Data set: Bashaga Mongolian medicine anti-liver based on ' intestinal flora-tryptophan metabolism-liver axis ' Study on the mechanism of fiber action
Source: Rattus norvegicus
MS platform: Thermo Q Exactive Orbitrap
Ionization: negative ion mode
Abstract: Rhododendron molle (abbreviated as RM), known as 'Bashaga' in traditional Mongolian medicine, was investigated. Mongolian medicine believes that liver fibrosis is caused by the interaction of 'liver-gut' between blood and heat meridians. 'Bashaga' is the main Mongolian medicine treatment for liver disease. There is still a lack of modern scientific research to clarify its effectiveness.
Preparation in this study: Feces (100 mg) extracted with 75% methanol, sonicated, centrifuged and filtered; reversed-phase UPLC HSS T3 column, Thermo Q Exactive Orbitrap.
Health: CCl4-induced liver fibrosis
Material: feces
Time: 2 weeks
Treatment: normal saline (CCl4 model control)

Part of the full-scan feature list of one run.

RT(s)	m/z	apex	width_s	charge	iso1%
59	147.9727	2.3e5	8	-	-
59	276.9139	2.3e5	10	-	-
59	503.8676	1.9e5	6	-	-
59	314.8613	1.9e5	6	-	-
59	414.8620	1.9e5	6	-	-
59	422.8865	1.7e5	8	-	-
59	131.9776	1.6e5	8	-	-
59	519.8439	1.4e5	8	-	-
59	197.8891	1.0e5	13	-	-
59	501.8499	9.1e4	14	-	-
61	234.9349	3.1e5	8	-	-
61	406.9097	2.9e5	8	-	-
61	535.8860	2.5e5	8	-	-
61	156.9619	2.4e5	10	-	-
61	292.9297	2.2e5	8	-	-
61	384.9234	1.7e5	8	-	-
61	266.9249	1.5e5	8	-	-
61	118.9650	1.4e5	12	-	-
61	303.9118	1.4e5	8	-	-
64	178.9482	1.4e5	12	-	-
64	102.9874	1.1e5	8	-	-
66	259.0785	2.9e5	8	-	-
66	145.9298	2.7e5	8	-	-
68	412.8615	3.9e5	6	-	-
68	395.9050	2.9e5	9	-	-
68	258.9168	2.7e5	9	-	-
68	327.9172	2.7e5	6	-	-
68	311.9433	2.0e5	9	-	-
68	343.8918	1.9e5	21	-	-
68	112.9980	4.6e4	11	-	-
70	365.8859	2.7e5	13	-	-
70	366.8680	2.3e5	9	-	-
70	281.9247	2.0e5	6	-	-
70	265.9505	1.2e5	13	-	-
70	184.9153	9.6e4	9	-	-
70	213.0851	9.4e4	6	-	-
72	154.0613	3.3e5	11	-	-
72	173.1036	2.7e5	9	-	-
74	119.9458	3.6e5	6	-	-
74	162.9390	1.5e5	11	-	-
74	307.1512	1.2e5	13	-	-
74	164.9264	8.9e4	13	-	-
74	203.1032	4.4e4	8	-	-
76	110.8977	3.7e5	8	-	-
76	219.8450	2.2e5	8	-	-
76	145.0609	2.1e5	10	-	-
76	221.8420	1.4e5	8	-	-
76	231.0231	1.1e5	8	-	-
76	136.8621	7.4e4	8	-	-
76	217.1190	6.5e4	8	-	-
76	282.0169	5.4e4	8	-	-
78	124.0062	3.8e5	13	-	-
78	289.1407	3.0e5	10	-	-
78	154.0170	1.8e5	10	-	-
78	390.1522	1.8e5	13	-	-
78	102.0547	1.5e5	8	-	-
78	334.1257	1.4e5	8	-	-
78	355.1180	1.4e5	10	-	-
78	241.0114	1.4e5	10	-	-
78	156.8945	8.0e4	10	-	-
78	287.1361	7.9e4	12	-	-
78	259.0221	6.7e4	8	-	-
78	325.1074	4.0e4	8	-	-
80	127.8691	3.7e5	8	-	-
80	229.0462	3.7e5	6	-	-
80	122.8930	3.4e5	12	-	-
80	271.1048	3.2e5	10	-	-
80	181.0710	2.9e5	10	-	-
80	157.8620	2.7e5	12	-	-
80	315.0141	2.6e5	8	-	-
80	381.1086	2.6e5	8	-	-
80	203.7984	2.6e5	8	-	-
80	355.0885	2.5e5	17	-	-
80	185.0118	2.5e5	6	-	-
80	305.0646	2.5e5	8	-	-
80	182.0121	2.5e5	8	-	-
80	273.0382	2.4e5	8	-	-
80	272.9079	2.4e5	8	-	-
80	256.0495	2.3e5	8	-	-
80	196.0278	2.3e5	10	-	-
80	177.8438	2.2e5	8	-	-
80	209.8332	2.2e5	8	-	-
80	270.9587	2.1e5	10	-	-
80	161.8488	2.1e5	8	-	-
80	245.9708	2.1e5	8	-	-
80	253.0563	2.1e5	8	-	-
80	158.8457	2.0e5	8	-	-
80	179.8409	1.9e5	8	-	-
80	210.0072	1.9e5	8	-	-
80	313.9497	1.9e5	8	-	-
80	162.0762	1.9e5	10	-	-
80	280.1038	1.9e5	8	-	-
80	261.0730	1.7e5	8	-	-
80	250.9937	1.7e5	8	-	-
80	333.0595	1.7e5	10	-	-
80	260.1252	1.7e5	8	-	-
80	132.8990	1.6e5	8	-	-
80	446.1778	1.6e5	8	-	-
80	307.9151	1.6e5	10	-	-
80	240.0182	1.6e5	8	-	-
80	124.8901	1.6e5	10	-	-
80	163.8459	1.5e5	8	-	-
80	157.0609	1.5e5	8	-	-
80	219.0450	1.5e5	8	-	-
80	110.9840	1.5e5	6	-	-
80	241.7933	1.3e5	8	-	-
80	276.9871	1.3e5	8	-	-
80	237.9385	1.3e5	8	-	-
80	204.0872	1.2e5	12	-	-
80	288.9526	1.2e5	6	-	-
80	273.1456	1.2e5	10	-	-
80	302.1358	1.2e5	13	-	-
80	321.1301	1.1e5	17	-	-
80	236.0343	1.1e5	8	-	-
80	232.0465	1.1e5	12	-	-
80	305.1355	1.1e5	19	-	-
80	122.9746	1.1e5	8	-	-
80	218.0666	1.0e5	19	-	-
80	469.0512	1.0e5	8	-	-
80	239.9379	9.9e4	8	-	-
80	232.0937	9.6e4	6	-	-
80	201.0070	9.5e4	6	-	-
80	278.0338	9.4e4	10	-	-
80	250.0930	9.0e4	8	-	-
80	123.9008	7.5e4	12	-	-
80	221.0234	7.2e4	10	-	-
80	202.0826	7.0e4	10	-	-
80	128.8770	6.9e4	10	-	-
80	215.8680	6.6e4	10	-	-
80	206.9963	6.5e4	17	-	-
80	229.0018	6.3e4	8	-	-
80	242.0515	5.9e4	10	-	-
80	240.0545	5.8e4	8	-	-
82	237.0612	3.8e5	15	-	-
82	248.9707	2.6e5	8	-	-
82	231.0983	2.4e5	8	-	-
82	167.0123	2.2e5	8	-	-
82	201.9200	1.8e5	8	-	-
82	180.0328	1.6e5	8	-	-
82	178.0712	1.6e5	8	-	-
82	118.9257	1.6e5	78	-	-
82	281.9234	1.4e5	8	-	-
82	237.0184	1.4e5	13	-	-
82	400.1472	1.3e5	10	-	-
82	285.0286	1.2e5	8	-	-
82	277.9729	1.2e5	8	-	-
82	286.9537	1.1e5	12	-	-
82	292.9607	9.6e4	8	-	-
82	321.9629	9.1e4	10	-	-
82	242.0338	9.0e4	8	-	-
82	126.8799	7.6e4	10	-	-
82	148.9086	6.9e4	8	-	-
85	153.8675	3.5e5	12	-	-
85	155.8646	2.1e5	15	-	-
85	170.9959	2.0e5	8	-	-
85	171.9457	1.0e5	17	-	-
85	194.0123	4.2e4	8	-	-
87	455.1021	3.6e5	6	-	-
87	429.9971	3.3e5	8	-	-
87	300.0396	3.2e5	10	-	-
87	380.9245	3.1e5	13	-	-
87	188.9968	3.0e5	8	-	-
87	425.0706	2.9e5	6	-	-
87	132.8667	2.7e5	25	-	-
87	160.0606	2.5e5	21	-	-
87	415.1097	2.0e5	11	-	-
87	344.9476	1.9e5	17	-	-
87	544.0735	1.8e5	8	-	-
87	125.0232	1.8e5	13	-	-
87	458.0241	1.7e5	15	-	-
87	233.0776	1.7e5	15	-	-
87	134.8639	1.5e5	25	-	-
87	115.0388	1.4e5	11	-	-
87	427.0180	1.4e5	13	-	-
87	222.0074	1.0e5	11	-	-
87	491.9880	9.7e4	8	-	-
87	492.9937	9.5e4	15	-	-
87	260.0889	8.4e4	10	-	-
87	401.1301	8.2e4	11	-	-
87	190.0715	7.4e4	10	-	-
89	486.0324	3.7e5	11	-	-
89	220.0822	3.4e5	19	-	-
89	266.0882	3.2e5	15	-	-
89	701.1909	3.2e5	15	-	-
89	457.1201	2.9e5	13	-	-
89	267.0720	2.8e5	13	-	-
89	650.2148	2.7e5	8	-	-
89	181.0167	2.0e5	13	-	-
89	247.9623	1.9e5	10	-	-
89	282.0289	1.7e5	15	-	-
89	509.1286	1.7e5	8	-	-
89	323.0987	1.6e5	11	-	-
89	169.0166	1.5e5	13	-	-
89	482.0372	1.4e5	11	-	-
89	721.2022	1.4e5	13	-	-
89	253.0025	1.3e5	11	-	-
89	264.0725	1.3e5	13	-	-
89	180.9804	1.3e5	10	-	-
89	167.0010	1.3e5	11	-	-
89	236.0773	1.2e5	17	-	-
89	297.0830	1.1e5	11	-	-
89	112.9844	1.1e5	15	-	-
89	255.0179	1.1e5	15	-	-
89	309.0833	1.0e5	8	-	-
89	251.0770	1.0e5	15	-	-
89	325.0779	9.9e4	13	-	-
89	301.1519	9.8e4	8	-	-
89	315.0771	9.7e4	8	-	-
89	389.1681	9.5e4	13	-	-
89	265.0567	9.4e4	19	-	-
89	103.0388	8.4e4	15	-	-
89	142.0499	8.3e4	13	-	-
89	289.0543	8.3e4	11	-	-
89	319.9843	8.1e4	13	-	-
89	482.0206	7.5e4	11	-	-
89	418.1122	7.3e4	11	-	-
89	433.1203	6.5e4	8	-	-
89	323.1461	6.3e4	8	-	-
89	143.0452	6.2e4	25	-	-
89	250.9980	5.8e4	11	-	-
89	362.9894	3.8e4	11	-	-
91	579.1779	3.8e5	8	-	-
91	307.0720	3.8e5	11	-	-
91	105.0180	3.7e5	8	-	-
91	223.1084	3.4e5	13	1	21
91	443.1406	3.4e5	11	-	-
91	301.1042	3.3e5	13	-	-
91	327.0934	3.2e5	15	-	-
91	252.0182	3.2e5	13	-	-
91	274.1046	2.7e5	11	-	-
91	182.0563	2.6e5	9	-	-
91	392.2404	2.3e5	9	-	-
91	238.1294	2.3e5	11	-	-
91	481.1677	2.0e5	9	-	-
91	485.1520	1.8e5	11	1	38
91	262.0568	1.7e5	11	-	-
91	236.0231	1.5e5	13	-	-
91	164.9854	1.5e5	6	-	-
91	344.0835	1.5e5	13	-	-
91	129.0182	1.4e5	21	-	-
91	284.0447	1.4e5	13	-	-
91	200.0670	1.3e5	15	-	-
91	319.1148	1.3e5	19	-	-
91	244.0937	1.2e5	9	-	-
91	267.0182	1.2e5	11	-	-
91	339.0938	1.2e5	11	-	-
91	227.1145	1.1e5	21	-	-
91	202.0715	1.1e5	15	-	-
91	224.0232	1.0e5	11	-	-
91	602.0787	1.0e5	11	-	-
91	254.0339	9.9e4	11	-	-
91	333.1306	9.6e4	9	-	-
91	603.0861	9.5e4	11	-	-
91	458.0613	9.5e4	20	-	-
91	635.2042	9.4e4	9	-	-
91	196.0720	9.2e4	9	-	-
91	271.0130	9.0e4	11	-	-
91	204.0507	7.9e4	13	-	-
91	344.0746	6.3e4	17	-	-
91	306.0833	6.2e4	11	-	-
91	261.9784	6.1e4	13	-	-
91	454.0056	5.9e4	9	-	-
93	338.1096	2.8e5	11	-	-
93	445.1318	2.3e5	13	-	-
93	536.1471	2.1e5	11	-	-
93	210.0878	2.0e5	9	-	-
93	173.0923	2.0e5	13	-	-
93	476.1255	1.9e5	11	-	-
93	429.1251	1.6e5	13	-	-
93	332.2194	1.4e5	9	-	-
93	318.1307	1.4e5	13	-	-
93	174.0763	1.4e5	13	-	-
93	296.0735	1.2e5	9	-	-
93	187.1081	1.1e5	11	-	-
93	152.0108	8.3e4	9	-	-
93	245.1254	7.8e4	9	-	-
93	303.1198	7.0e4	9	-	-
93	138.0662	6.8e4	11	-	-
93	116.9300	6.6e4	49	-	-
93	144.0292	6.4e4	11	-	-
93	216.0985	6.2e4	9	-	-
93	238.9761	5.3e4	11	-	-
93	248.0775	3.7e4	11	-	-
93	325.1141	3.6e4	9	-	-
93	117.0181	3.6e4	13	-	-
93	621.1880	3.5e4	9	-	-
95	728.2100	2.4e5	11	1	25
95	202.0285	1.4e5	9	-	-
95	568.1626	1.4e5	11	-	-
95	591.1779	1.1e5	13	-	-
95	557.0806	7.4e4	9	-	-
95	603.1765	6.4e4	13	-	-
95	163.0602	6.4e4	9	-	-
95	242.0779	6.2e4	11	-	-
95	217.0349	5.1e4	9	-	-
95	245.1141	3.1e4	11	-	-
97	187.8602	2.4e5	21	-	-
97	141.8670	2.2e5	30	-	-
97	189.8573	1.7e5	23	-	-
97	168.8861	1.5e5	32	-	-
97	143.8641	1.4e5	28	-	-
97	216.8762	1.2e5	11	-	-
97	257.8192	9.3e4	13	-	-
97	255.8221	7.1e4	11	-	-
99	209.9485	3.4e5	30	1	14
99	146.9649	2.8e5	53	-	-
99	195.9054	2.8e5	34	-	-
99	201.8014	1.4e5	32	-	-
99	191.9456	1.4e5	42	-	-
99	287.9261	1.4e5	13	-	-
99	186.8969	1.1e5	32	-	-
99	180.8303	9.0e4	32	-	-
99	220.8139	8.4e4	9	-	-
99	289.9233	7.7e4	13	-	-
99	208.9359	7.3e4	32	-	-
99	193.8149	7.2e4	32	-	-
99	219.8450	7.1e4	15	-	-
99	164.8352	6.5e4	28	-	-
99	157.9000	6.2e4	7	-	-
99	268.9199	6.1e4	15	-	-
99	221.8421	4.1e4	34	-	-
99	175.9678	3.7e4	26	-	-
99	186.8554	3.7e4	23	-	-
99	159.8777	3.4e4	11	-	-
102	213.9161	8.2e4	32	-	-
102	251.9493	5.0e4	13	-	-
102	249.8919	4.6e4	27	-	-
102	152.8939	4.3e4	11	-	-
102	213.8827	3.9e4	47	-	-
102	197.8891	3.8e4	38	-	-
102	209.9185	3.4e4	36	-	-
102	206.8240	2.9e4	44	-	-
102	200.8505	2.4e4	13	-	-
104	224.9085	1.0e5	32	-	-
104	198.9358	8.2e4	38	-	-
104	118.9316	4.7e4	57	-	-
104	246.8640	4.1e4	32	-	-
104	316.7786	2.8e4	23	-	-
104	128.0705	2.7e4	13	-	-
104	164.9264	2.6e4	26	-	-
104	186.9331	2.4e4	23	-	-
104	196.8941	1.9e4	11	-	-
104	310.8645	1.8e4	21	-	-
104	132.0292	1.8e4	15	-	-
106	307.8561	2.1e5	32	-	-
106	146.9224	1.0e5	64	-	-
106	196.8845	1.0e5	51	-	-
106	232.9390	9.0e4	19	-	-
106	205.9150	9.0e4	34	-	-
106	241.8825	6.5e4	36	-	-
106	239.9032	6.4e4	53	-	-
106	263.8662	4.7e4	27	-	-
106	178.9151	4.6e4	27	-	-
106	189.8505	4.3e4	44	-	-
106	156.8939	3.9e4	51	-	-
106	187.8729	3.9e4	25	-	-
106	183.9125	3.4e4	30	-	-
106	205.9354	3.4e4	27	-	-
106	189.8699	3.3e4	23	-	-
106	268.5054	3.2e4	13	-	-
106	165.8431	2.7e4	19	-	-
106	197.9058	2.6e4	23	-	-
106	153.8990	2.3e4	27	-	-
106	343.8368	2.2e4	21	-	-
106	188.9485	2.1e4	15	-	-
106	165.9283	2.0e4	23	-	-
106	259.8559	2.0e4	21	-	-
106	346.8437	1.9e4	19	-	-
106	223.8718	1.8e4	19	-	-
108	190.9278	3.6e5	59	-	-
108	187.9411	1.3e5	68	-	-
108	124.8901	1.3e5	51	-	-
108	146.9604	7.5e4	36	-	-
108	206.8603	7.3e4	27	-	-
108	179.8411	6.8e4	27	-	-
108	205.8605	5.6e4	47	-	-
108	319.9337	5.1e4	30	-	-
108	144.9423	3.7e4	49	-	-
108	123.9453	3.5e4	42	-	-
108	233.8433	3.1e4	23	-	-
108	263.8768	2.9e4	25	-	-
108	171.8653	2.8e4	19	-	-
108	118.9974	2.4e4	38	-	-
108	308.8639	2.4e4	42	-	-
108	281.9600	2.2e4	9	-	-
108	161.9248	2.2e4	19	-	-
108	274.8590	2.0e4	19	-	-
108	205.9025	2.0e4	42	-	-
108	351.7915	1.9e4	19	-	-
108	175.0603	1.9e4	17	-	-
108	194.9237	1.8e4	19	-	-
108	140.0342	1.7e4	17	-	-
108	216.8890	1.6e4	17	-	-
110	203.8449	7.5e4	44	-	-
110	115.0025	6.5e4	21	-	-
110	123.9008	5.5e4	49	-	-
110	152.8939	4.1e4	12	-	-
110	158.9378	2.5e4	15	-	-
110	145.9407	2.2e4	40	-	-
110	182.8960	2.0e4	15	-	-
